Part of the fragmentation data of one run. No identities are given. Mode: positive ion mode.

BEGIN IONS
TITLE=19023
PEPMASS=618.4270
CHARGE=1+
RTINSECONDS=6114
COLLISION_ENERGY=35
599.513 999
525.425 737
600.424 262
221.128 186
581.510 169
526.556 161
352.276 156
391.398 142
559.591 80
337.343 67
207.161 67
209.161 63
365.381 59
323.321 56
571.741 54
389.375 53
225.099 53
511.619 52
287.302 51
563.461 50
333.151 50
601.590 50
373.350 48
582.632 43
431.435 42
378.440 42
375.020 40
553.932 40
521.181 39
251.188 38
274.270 37
401.286 36
507.434 35
203.181 35
543.744 34
560.378 34
END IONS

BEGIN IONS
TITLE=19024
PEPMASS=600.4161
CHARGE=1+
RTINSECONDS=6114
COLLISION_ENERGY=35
539.359 999
581.459 877
540.359 614
507.392 361
582.499 250
571.385 204
221.201 152
391.299 130
377.400 114
572.472 109
541.373 106
563.389 98
233.254 79
508.437 73
247.292 72
209.098 65
525.540 62
365.327 62
567.453 59
511.343 59
493.484 58
419.282 57
373.396 56
287.352 55
207.184 54
281.225 54
441.357 54
291.303 53
583.453 53
431.342 52
275.282 52
352.347 51
225.144 49
223.238 48
299.363 47
211.149 47
END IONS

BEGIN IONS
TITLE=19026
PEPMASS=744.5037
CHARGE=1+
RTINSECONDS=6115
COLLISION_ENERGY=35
684.644 999
699.346 825
708.343 733
471.498 614
694.496 558
726.513 551
506.133 549
308.295 484
716.458 484
611.229 464
595.451 461
507.558 432
727.612 421
627.664 361
303.066 314
673.858 295
630.677 287
728.996 267
371.456 262
693.811 259
238.988 238
580.530 234
492.496 231
511.880 226
427.706 210
683.550 210
686.756 204
493.377 189
297.032 182
387.307 167
451.416 150
614.712 146
685.736 141
292.072 133
656.525 125
538.046 125
END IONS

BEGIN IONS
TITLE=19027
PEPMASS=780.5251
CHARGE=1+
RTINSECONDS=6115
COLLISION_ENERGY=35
717.895 999
663.595 760
318.216 688
720.942 686
665.489 618
528.591 589
721.656 543
696.430 533
737.657 521
664.408 517
616.875 475
499.544 435
516.138 402
493.341 398
648.247 369
752.612 364
582.422 343
368.684 339
598.499 303
614.639 281
735.023 271
634.835 264
527.617 251
555.511 247
724.005 221
641.441 221
716.707 216
565.138 212
553.503 205
610.373 190
441.458 186
613.523 174
649.582 170
525.736 169
763.294 164
492.588 143
END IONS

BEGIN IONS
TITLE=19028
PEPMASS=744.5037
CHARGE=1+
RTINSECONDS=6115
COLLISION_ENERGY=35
583.570 999
727.614 121
581.622 66
709.658 48
565.614 38
673.674 36
625.614 33
493.437 23
595.472 21
691.773 20
END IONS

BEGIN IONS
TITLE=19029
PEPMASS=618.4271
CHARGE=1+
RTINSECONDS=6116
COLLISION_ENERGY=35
599.453 999
525.424 845
600.558 331
352.361 223
581.526 180
221.195 141
391.361 127
365.245 103
573.540 80
247.227 75
559.574 69
526.471 69
291.225 63
327.247 63
560.546 57
459.550 55
538.483 54
603.600 51
299.217 48
543.455 46
181.048 43
585.546 43
377.208 42
511.426 41
355.116 41
485.425 40
287.289 39
582.492 39
233.289 38
223.204 37
557.409 37
309.254 37
407.788 37
325.057 36
224.905 35
378.380 34
END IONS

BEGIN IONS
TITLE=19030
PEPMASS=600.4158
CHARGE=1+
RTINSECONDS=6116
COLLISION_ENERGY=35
581.507 999
582.433 586
507.347 550
539.379 513
540.368 440
221.133 287
377.270 197
563.522 185
508.459 151
209.153 138
352.326 130
520.539 126
299.332 119
391.413 113
564.625 100
541.298 99
247.305 99
419.321 95
237.141 93
431.348 90
571.466 90
525.448 90
251.115 90
493.757 88
313.282 87
233.245 84
365.322 82
287.260 80
387.389 76
379.389 76
538.768 75
297.323 75
555.476 74
321.238 72
415.462 72
181.116 72
END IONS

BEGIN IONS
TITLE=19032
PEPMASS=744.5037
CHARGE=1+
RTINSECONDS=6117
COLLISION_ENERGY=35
726.951 999
725.778 657
707.948 421
565.599 375
571.659 350
460.405 344
730.604 331
643.696 317
670.200 287
491.235 254
435.262 241
671.706 239
685.970 224
259.263 200
405.401 200
727.633 194
659.751 191
673.352 188
413.314 188
567.888 182
699.249 175
582.111 168
716.551 163
504.650 159
713.825 154
597.614 139
639.297 135
509.559 135
665.349 131
647.662 126
709.566 124
313.180 121
688.909 111
683.820 106
369.451 104
563.267 94
END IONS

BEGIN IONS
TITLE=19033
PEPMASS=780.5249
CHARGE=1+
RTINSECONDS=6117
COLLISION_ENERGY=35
762.699 999
706.567 278
613.828 247
764.631 227
661.769 209
677.568 204
719.945 203
622.087 201
592.403 191
645.578 154
745.662 144
455.157 131
641.799 125
491.841 118
591.586 115
698.839 112
587.693 99
435.310 99
429.485 96
720.820 80
519.527 67
507.735 62
528.311 57
494.860 55
716.775 51
752.140 48
331.200 44
401.476 39
575.866 36
761.758 35
702.774 34
635.660 31
546.748 28
689.681 28
705.724 28
679.546 28
END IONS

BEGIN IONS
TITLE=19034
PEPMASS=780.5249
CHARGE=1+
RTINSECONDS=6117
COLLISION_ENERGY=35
617.596 999
763.581 566
616.752 176
697.775 156
719.684 153
637.251 151
487.365 150
608.891 132
722.009 127
677.718 112
635.564 107
560.665 105
406.075 100
599.697 91
643.444 91
304.316 91
707.732 89
764.420 87
721.185 87
335.034 84
529.225 83
519.498 80
683.908 79
749.754 78
497.498 72
739.732 65
575.000 63
252.027 60
563.947 58
550.750 57
583.500 48
631.716 45
723.470 43
753.259 41
521.444 41
555.717 41
END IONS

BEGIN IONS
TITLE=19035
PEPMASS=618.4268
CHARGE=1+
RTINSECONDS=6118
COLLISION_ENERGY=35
599.516 999
525.407 537
600.582 217
581.692 147
526.533 140
221.163 125
389.281 93
207.118 82
365.221 69
571.620 66
598.826 66
391.353 63
413.503 61
197.170 57
289.199 56
581.084 55
299.270 55
181.087 53
325.277 53
511.587 49
558.601 49
559.574 48
537.638 46
563.582 45
419.477 45
560.493 43
463.693 41
363.078 39
406.297 39
311.341 39
529.639 39
233.262 38
483.367 37
257.231 37
341.121 36
293.274 36
END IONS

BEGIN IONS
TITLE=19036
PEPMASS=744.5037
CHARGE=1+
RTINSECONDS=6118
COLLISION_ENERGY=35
583.540 999
727.536 148
581.591 58
709.352 56
691.679 39
565.741 24
595.471 21
END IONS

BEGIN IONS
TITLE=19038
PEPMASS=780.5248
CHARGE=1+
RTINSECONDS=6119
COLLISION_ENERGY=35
762.816 999
340.201 629
245.742 574
615.607 500
736.844 478
561.700 467
737.805 442
705.611 385
616.762 382
324.382 374
527.618 357
694.277 333
521.427 327
763.693 305
455.315 295
353.207 278
724.783 250
315.304 236
531.563 234
547.830 233
494.755 219
734.632 215
331.150 212
477.515 210
397.679 209
587.476 203
674.568 198
409.681 196
626.716 184
715.842 180
515.758 170
528.389 169
295.143 168
675.547 161
563.654 159
706.642 149
END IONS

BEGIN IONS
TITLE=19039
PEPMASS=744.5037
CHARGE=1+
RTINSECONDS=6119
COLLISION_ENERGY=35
721.561 999
685.755 959
727.252 638
273.178 565
725.373 561
529.476 537
697.726 537
572.458 479
702.621 450
718.101 450
630.471 434
699.862 405
491.169 372
570.622 366
656.059 364
669.753 356
683.822 340
583.372 298
514.581 288
238.875 286
254.147 284
582.504 259
352.687 259
636.820 259
415.327 247
544.640 215
641.737 210
248.966 205
730.451 196
682.693 177
463.215 171
623.659 161
444.336 158
674.561 154
489.479 150
525.299 147
END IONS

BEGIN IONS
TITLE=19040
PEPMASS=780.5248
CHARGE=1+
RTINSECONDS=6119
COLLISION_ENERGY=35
763.445 999
617.441 928
666.977 487
657.794 316
435.198 252
517.449 249
443.332 236
527.263 236
719.899 231
721.772 226
469.470 215
745.484 214
677.287 199
753.525 194
603.595 170
623.057 167
691.845 164
722.969 156
737.770 151
764.863 139
577.327 132
475.568 131
460.391 121
749.512 113
707.449 111
692.534 108
651.758 107
723.795 106
510.326 104
696.479 101
616.659 99
455.257 93
553.400 91
341.329 91
531.380 90
655.655 89
END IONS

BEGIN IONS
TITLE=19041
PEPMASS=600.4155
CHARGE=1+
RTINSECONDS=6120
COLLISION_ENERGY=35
581.492 999
582.457 399
507.396 371
221.157 300
539.427 265
563.555 152
540.413 148
299.329 146
391.206 138
541.486 111
289.235 95
287.288 86
211.127 83
571.496 80
311.220 78
209.186 78
525.413 77
353.277 76
425.302 73
276.841 72
237.252 68
283.104 68
536.351 68
275.312 64
262.900 62
389.842 61
419.488 57
377.453 56
413.386 56
499.493 55
247.230 54
542.969 54
307.250 54
508.303 54
379.367 53
249.236 53
END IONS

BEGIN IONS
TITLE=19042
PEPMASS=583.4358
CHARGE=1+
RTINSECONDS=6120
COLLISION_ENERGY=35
565.565 999
491.528 755
509.481 300
473.523 216
547.482 143
564.947 112
275.251 75
339.398 71
501.507 68
499.448 62
513.515 58
485.460 58
537.281 57
335.398 55
495.592 55
435.420 54
527.523 54
393.431 51
409.294 47
379.312 46
325.395 45
391.319 45
463.539 44
367.367 44
417.445 43
371.423 43
253.259 41
225.260 39
209.111 38
389.447 38
445.437 37
411.446 35
407.401 35
395.464 35
377.394 34
461.493 34
END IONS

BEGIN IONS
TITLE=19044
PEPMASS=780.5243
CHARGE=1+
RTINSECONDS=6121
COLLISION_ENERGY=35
666.968 999
616.674 901
442.536 832
764.383 770
452.911 762
734.007 667
347.397 628
588.499 564
695.019 531
604.956 518
680.137 509
681.548 506
739.870 489
543.250 479
669.447 466
564.361 460
762.623 408
378.440 392
664.425 391
720.830 386
753.734 366
512.812 357
675.584 346
761.449 328
736.588 311
635.210 299
648.397 295
527.363 288
502.511 282
322.225 282
484.379 276
748.602 267
444.148 256
351.403 250
409.170 248
560.886 235
END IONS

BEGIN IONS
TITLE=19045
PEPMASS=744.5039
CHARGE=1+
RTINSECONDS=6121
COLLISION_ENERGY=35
726.636 999
685.612 393
462.651 368
294.147 353
491.175 296
629.713 279
351.309 262
686.441 261
727.513 260
632.603 257
444.456 239
253.167 234
571.374 233
668.544 212
227.077 199
709.415 181
238.935 179
381.182 179
303.265 175
665.574 169
684.957 163
699.547 156
683.845 134
504.082 122
595.649 118
539.446 113
558.300 105
545.511 102
658.422 93
544.635 91
700.710 91
673.441 87
581.478 85
470.445 73
586.428 64
235.069 60
END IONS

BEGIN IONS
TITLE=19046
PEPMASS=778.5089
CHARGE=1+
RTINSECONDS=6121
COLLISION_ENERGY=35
759.780 999
719.644 882
760.640 771
617.712 585
529.626 392
748.385 371
721.820 342
608.602 312
546.216 309
443.704 296
297.352 293
733.629 293
503.461 287
434.523 277
676.200 253
559.191 248
398.427 243
537.721 226
271.995 200
555.497 192
689.928 191
519.726 186
521.636 183
266.197 169
329.378 167
577.502 162
623.807 153
768.580 152
731.965 151
607.601 148
677.435 132
592.819 130
637.823 127
663.466 120
571.707 113
489.397 111
END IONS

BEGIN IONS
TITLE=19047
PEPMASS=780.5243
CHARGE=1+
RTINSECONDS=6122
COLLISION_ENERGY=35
763.619 999
617.465 576
735.905 279
738.755 274
451.056 264
392.128 219
537.449 218
475.232 185
425.699 183
721.684 163
579.532 158
525.507 144
691.584 136
621.150 132
473.139 124
661.546 119
539.378 116
641.994 115
491.449 114
453.740 107
607.738 107
427.347 107
732.680 102
593.984 99
762.235 96
481.520 94
765.728 93
635.698 92
685.694 88
324.803 87
637.805 85
287.326 84
677.718 83
749.652 82
567.168 78
413.432 76
END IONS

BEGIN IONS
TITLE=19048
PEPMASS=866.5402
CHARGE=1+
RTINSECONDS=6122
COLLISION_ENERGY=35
847.576 999
848.524 760
619.441 416
496.470 388
821.819 336
832.511 279
811.637 274
372.441 267
691.491 267
695.604 249
618.453 247
667.263 245
714.787 245
818.074 241
596.795 215
687.972 213
595.530 204
819.629 200
781.600 198
778.875 191
777.566 189
747.680 184
568.513 177
682.743 173
611.460 173
791.747 172
704.374 169
383.299 169
648.792 169
740.892 161
573.436 155
373.387 148
583.979 134
584.826 133
625.392 131
557.099 127
END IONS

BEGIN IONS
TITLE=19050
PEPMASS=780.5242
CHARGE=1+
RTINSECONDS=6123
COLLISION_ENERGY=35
608.432 999
762.757 803
616.488 657
604.718 646
720.489 586
719.689 556
703.618 469
567.355 462
744.465 437
652.582 389
259.267 372
566.718 365
545.618 325
613.514 321
336.399 318
552.514 280
677.693 280
750.341 273
724.879 252
508.272 240
323.181 237
623.747 233
394.464 204
539.607 194
678.485 190
761.664 190
699.531 186
227.213 183
735.464 180
265.298 180
626.706 165
531.631 165
403.011 158
418.245 157
687.969 153
438.476 152
END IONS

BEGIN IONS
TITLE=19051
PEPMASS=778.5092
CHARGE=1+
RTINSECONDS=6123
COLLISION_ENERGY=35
760.714 999
759.784 955
703.922 884
657.324 621
733.249 582
719.493 547
701.840 469
751.156 449
315.242 439
520.338 433
736.715 384
669.630 359
673.673 342
341.267 317
327.738 303
709.332 275
606.986 244
603.631 237
691.769 237
491.439 220
414.254 209
544.443 207
523.671 206
617.540 206
501.126 199
525.953 183
221.040 180
731.900 176
705.124 174
541.697 164
734.811 157
663.533 154
522.548 148
495.599 142
606.117 132
365.304 132
END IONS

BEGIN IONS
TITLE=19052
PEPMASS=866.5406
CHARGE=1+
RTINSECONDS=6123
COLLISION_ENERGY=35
847.693 999
848.691 654
777.685 589
556.602 477
778.720 472
804.076 435
821.899 404
780.652 395
694.619 378
805.573 374
506.127 353
833.721 335
849.712 326
801.776 294
405.481 288
684.927 287
595.480 266
744.500 258
479.757 248
785.751 244
297.036 226
681.456 221
545.283 205
563.885 199
583.833 196
485.780 195
752.452 189
806.513 186
618.263 186
762.769 186
793.550 183
809.521 179
335.354 174
751.369 172
725.763 170
834.485 169
END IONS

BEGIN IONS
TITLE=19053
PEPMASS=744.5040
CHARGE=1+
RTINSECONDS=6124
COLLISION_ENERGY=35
727.055 999
555.457 585
683.903 556
714.169 464
275.085 463
491.262 433
536.395 383
289.146 353
530.431 351
645.483 347
401.388 331
499.558 325
691.502 320
685.463 317
559.454 310
473.669 296
437.945 264
699.712 264
708.410 259
482.421 193
583.823 193
730.027 189
235.090 184
573.612 175
673.708 175
323.245 141
517.696 139
449.543 130
727.771 128
267.874 126
687.507 122
672.196 122
255.951 121
735.561 121
726.093 113
439.354 104
END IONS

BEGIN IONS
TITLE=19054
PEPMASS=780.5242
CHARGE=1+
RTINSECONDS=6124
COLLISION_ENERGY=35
617.418 999
763.799 441
763.155 342
400.486 316
521.453 234
709.655 215
613.676 163
331.719 160
307.056 143
543.629 130
683.884 129
738.173 125
553.688 123
493.447 112
573.873 109
753.424 107
723.641 104
655.398 99
586.617 97
693.453 94
413.339 89
263.308 84
491.474 79
719.977 79
435.317 79
529.914 78
639.791 78
487.677 75
647.290 75
549.312 74
695.820 72
724.886 69
740.003 66
418.180 65
591.482 63
488.492 62
END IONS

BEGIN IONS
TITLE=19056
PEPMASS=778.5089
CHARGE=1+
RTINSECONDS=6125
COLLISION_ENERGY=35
759.756 999
719.668 453
760.517 364
742.266 332
750.462 320
723.914 317
524.573 240
615.677 232
679.534 210
616.469 191
587.705 178
610.629 170
689.250 163
605.506 148
623.559 146
721.717 146
713.525 142
654.955 128
689.970 124
631.657 123
747.254 109
673.983 108
741.629 103
354.668 102
525.517 96
518.884 93
762.550 91
746.565 89
448.935 87
257.210 83
706.318 73
669.546 72
431.321 72
485.285 68
441.242 60
534.511 56
END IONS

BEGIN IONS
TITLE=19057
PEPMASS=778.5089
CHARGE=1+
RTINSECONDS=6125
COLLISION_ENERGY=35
762.699 999
622.769 458
527.599 324
721.000 246
533.192 233
734.552 208
631.664 207
761.643 197
303.285 196
667.727 195
271.050 192
688.814 177
611.057 175
752.765 172
708.365 161
619.976 158
433.245 152
419.114 146
716.680 126
615.858 120
607.545 120
737.500 115
276.905 114
347.313 112
571.476 112
697.745 109
583.614 109
561.543 106
531.318 103
702.785 100
526.736 98
258.776 94
608.355 89
484.310 88
648.743 87
466.473 86
END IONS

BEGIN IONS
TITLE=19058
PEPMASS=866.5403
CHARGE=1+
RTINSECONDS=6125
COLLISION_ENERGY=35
847.578 999
848.444 698
583.513 548
623.619 539
647.873 510
805.633 452
681.448 441
821.799 344
611.881 305
803.281 271
830.717 259
741.892 255
703.590 246
489.284 246
808.584 241
675.725 239
754.033 236
849.813 230
557.636 222
784.800 222
535.330 211
392.222 208
419.418 205
485.541 194
785.775 188
363.399 181
779.085 175
706.340 174
569.898 173
305.234 167
751.614 165
747.920 155
733.940 153
837.898 151
807.881 148
677.400 147
END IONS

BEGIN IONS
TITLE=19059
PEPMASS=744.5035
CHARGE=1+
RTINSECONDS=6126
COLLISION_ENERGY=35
449.273 999
527.516 921
698.702 572
683.669 481
539.353 463
506.456 430
305.283 411
380.433 263
352.781 228
625.497 225
416.423 195
708.959 180
580.632 174
681.823 168
493.487 165
700.356 157
727.638 157
725.630 157
571.306 154
511.611 151
709.567 140
701.840 139
643.791 118
673.657 111
491.946 104
559.471 102
317.232 97
687.526 94
595.569 90
679.422 90
491.186 88
612.530 80
317.918 75
505.255 54
END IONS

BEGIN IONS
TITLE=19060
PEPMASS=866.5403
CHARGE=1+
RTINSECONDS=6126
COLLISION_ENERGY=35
848.915 999
849.646 929
685.308 525
824.179 296
821.746 288
850.535 221
683.407 186
503.398 130
519.470 130
712.078 127
809.625 120
565.556 115
793.266 113
331.080 112
802.973 106
575.794 103
710.556 101
681.427 98
551.566 93
637.728 92
558.108 92
573.534 88
686.026 84
641.459 84
733.314 81
521.127 80
757.377 78
623.653 75
512.622 72
557.438 72
782.493 71
541.559 70
571.641 70
755.853 70
691.831 70
781.800 69
END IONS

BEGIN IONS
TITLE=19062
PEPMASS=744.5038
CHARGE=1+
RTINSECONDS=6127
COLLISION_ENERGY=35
545.493 999
727.390 924
527.523 866
709.526 628
563.417 502
509.367 319
691.429 292
699.190 143
726.499 111
535.416 85
562.751 84
491.472 80
725.429 59
277.296 58
555.201 48
391.915 43
464.735 40
431.010 39
250.898 38
673.724 37
345.326 36
643.587 36
477.233 32
355.805 31
697.781 29
463.688 27
359.282 27
489.386 27
642.069 26
693.006 26
431.868 24
589.653 24
385.736 23
627.375 22
265.305 22
655.973 22
END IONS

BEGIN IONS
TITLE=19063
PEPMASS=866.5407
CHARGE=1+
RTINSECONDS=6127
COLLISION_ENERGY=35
849.517 999
463.318 957
619.802 956
848.639 903
847.516 856
733.901 729
809.817 628
719.209 595
802.540 561
534.714 558
807.547 494
557.441 448
778.710 445
611.209 441
754.445 410
553.435 400
701.648 399
693.488 382
786.389 378
432.485 359
703.634 358
611.917 358
805.746 356
675.581 338
723.811 338
617.483 316
647.510 314
820.980 300
801.732 296
526.301 291
458.199 277
509.557 266
613.839 263
636.627 256
271.243 253
417.216 252
END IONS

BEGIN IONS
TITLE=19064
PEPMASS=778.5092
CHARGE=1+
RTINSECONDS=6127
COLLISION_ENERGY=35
759.984 999
741.839 322
369.324 265
469.308 249
483.558 231
750.516 206
577.673 199
747.432 188
760.831 181
591.735 179
693.853 171
543.668 169
637.668 160
405.331 155
706.529 140
677.081 139
720.805 127
531.775 119
742.476 114
735.251 107
522.424 105
484.897 101
489.576 93
597.343 92
285.226 92
487.472 92
595.882 90
633.830 88
615.579 85
461.762 79
519.172 79
649.138 78
481.515 76
719.625 76
761.740 66
536.477 63
END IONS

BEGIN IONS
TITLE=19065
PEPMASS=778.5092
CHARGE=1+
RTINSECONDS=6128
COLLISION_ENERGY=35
585.529 999
616.598 739
491.369 736
435.354 675
477.169 654
475.136 652
744.691 649
762.061 638
763.085 621
705.501 616
680.686 469
751.903 423
613.495 418
548.340 390
720.781 345
681.896 319
702.752 297
549.729 268
415.299 254
331.224 251
578.221 246
618.587 245
567.202 242
763.796 241
663.470 228
365.323 227
707.614 220
477.829 218
319.191 210
437.198 200
694.589 194
699.643 186
423.494 177
679.623 174
525.123 168
434.347 165
END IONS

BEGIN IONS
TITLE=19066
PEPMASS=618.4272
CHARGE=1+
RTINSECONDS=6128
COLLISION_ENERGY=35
525.419 999
599.496 967
352.288 550
600.610 394
538.428 324
526.537 300
221.171 212
581.444 134
391.435 122
225.140 97
559.544 81
377.317 76
582.496 72
365.445 64
337.234 62
459.388 60
209.148 53
431.216 53
203.223 50
207.141 50
472.510 50
445.384 50
233.105 49
273.182 48
471.794 48
247.104 47
389.328 47
603.731 45
275.194 45
443.431 45
555.224 44
196.986 43
415.482 41
222.202 41
349.407 40
269.305 39
END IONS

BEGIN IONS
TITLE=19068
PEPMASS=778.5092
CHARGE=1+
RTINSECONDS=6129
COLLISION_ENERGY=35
717.842 999
759.543 752
760.807 694
704.554 464
664.715 443
331.398 358
689.711 332
592.500 324
515.532 321
669.788 302
605.690 287
615.721 270
714.627 269
643.857 268
732.497 264
532.504 262
449.464 255
587.936 254
389.358 253
609.702 246
735.484 240
461.753 236
622.813 230
761.719 218
554.484 213
620.550 195
538.699 190
507.523 186
696.365 173
716.754 168
465.515 164
516.426 164
751.867 162
283.091 147
617.678 139
455.370 138
END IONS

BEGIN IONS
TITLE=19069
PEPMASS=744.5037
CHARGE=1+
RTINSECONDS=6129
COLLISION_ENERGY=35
433.285 999
694.981 721
519.529 621
727.096 589
236.876 536
725.524 479
632.157 457
709.575 451
257.109 424
531.772 395
563.739 362
463.561 362
683.909 346
685.832 281
701.793 243
642.295 216
679.580 194
470.501 184
686.555 162
374.431 131
238.807 122
492.322 121
627.558 113
670.717 104
697.517 94
655.771 86
572.815 77
651.460 59
END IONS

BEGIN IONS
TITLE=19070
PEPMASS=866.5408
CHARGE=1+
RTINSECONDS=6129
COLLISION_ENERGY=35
805.534 999
555.666 747
806.923 744
571.131 691
847.852 675
766.716 583
561.448 461
743.821 455
802.525 435
646.657 420
369.116 403
651.204 385
719.531 353
563.734 346
513.611 340
656.367 323
836.489 319
821.304 314
622.400 304
709.598 298
462.989 288
727.063 265
784.682 251
848.610 246
733.991 244
486.066 235
461.265 232
675.225 221
381.055 212
788.192 195
485.295 193
573.550 193
667.678 190
807.761 187
630.701 187
663.449 184
END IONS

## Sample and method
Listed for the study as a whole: Petroselinum crispum, blank sample
MS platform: LTQ-FT (Thermo Fisher Scientific)
This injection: tissue: shoot; cultivar: Paramount; organism: Petroselinum crispum; treatment: cultivation shelf grown, 15N labeled
Project: LC-MS analysis of parsley
Accession: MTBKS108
